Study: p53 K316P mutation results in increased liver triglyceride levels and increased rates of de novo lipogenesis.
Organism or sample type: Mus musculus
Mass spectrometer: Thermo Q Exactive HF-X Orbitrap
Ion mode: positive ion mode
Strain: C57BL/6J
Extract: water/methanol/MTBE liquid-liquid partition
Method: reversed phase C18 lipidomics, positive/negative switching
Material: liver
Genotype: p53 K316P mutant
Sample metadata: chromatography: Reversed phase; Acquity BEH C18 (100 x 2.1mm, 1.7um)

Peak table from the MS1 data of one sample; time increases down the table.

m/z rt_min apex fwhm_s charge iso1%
876.650 12.22 1.9e6 5 - -
891.706 12.22 1.9e6 26 - -
641.513 12.22 1.1e6 9 - -
312.363 12.22 8.8e5 18 - -
660.592 12.22 8.5e5 5 - -
897.773 12.22 6.7e5 8 - -
341.306 12.24 2.1e7 7 1 24
836.639 12.24 1.1e7 5 - -
916.674 12.24 5.1e6 4 - -
692.619 12.24 5.0e6 7 1 51
866.661 12.24 4.6e6 8 1 51
732.618 12.24 4.4e6 7 - -
636.630 12.24 3.9e6 7 1 35
737.570 12.24 3.2e6 7 - -
684.649 12.24 2.1e6 7 - -
811.647 12.24 1.9e6 5 - -
588.608 12.24 1.8e6 5 - -
914.781 12.24 1.8e6 9 1 52
910.753 12.24 1.8e6 11 - -
467.410 12.24 1.7e6 8 - -
669.621 12.24 1.7e6 5 - -
881.759 12.24 1.6e6 8 - -
580.604 12.24 1.6e6 5 - -
1268.099 12.24 1.6e6 5 - -
785.656 12.24 1.4e6 5 - -
633.508 12.24 1.2e6 9 - -
763.588 12.24 1.2e6 7 - -
1186.847 12.24 1.1e6 24 - -
602.620 12.24 1.1e6 7 - -
740.677 12.24 1.1e6 26 - -
754.657 12.24 9.6e5 8 - -
616.503 12.24 9.4e5 9 - -
901.805 12.24 9.4e5 9 - -
563.504 12.24 8.5e5 7 - -
745.633 12.24 8.2e5 7 - -
965.720 12.24 8.2e5 9 - -
697.575 12.26 9.8e6 7 1 44
760.622 12.26 7.9e6 7 1 38
657.582 12.26 6.3e6 7 1 54
770.629 12.26 3.7e6 5 - -
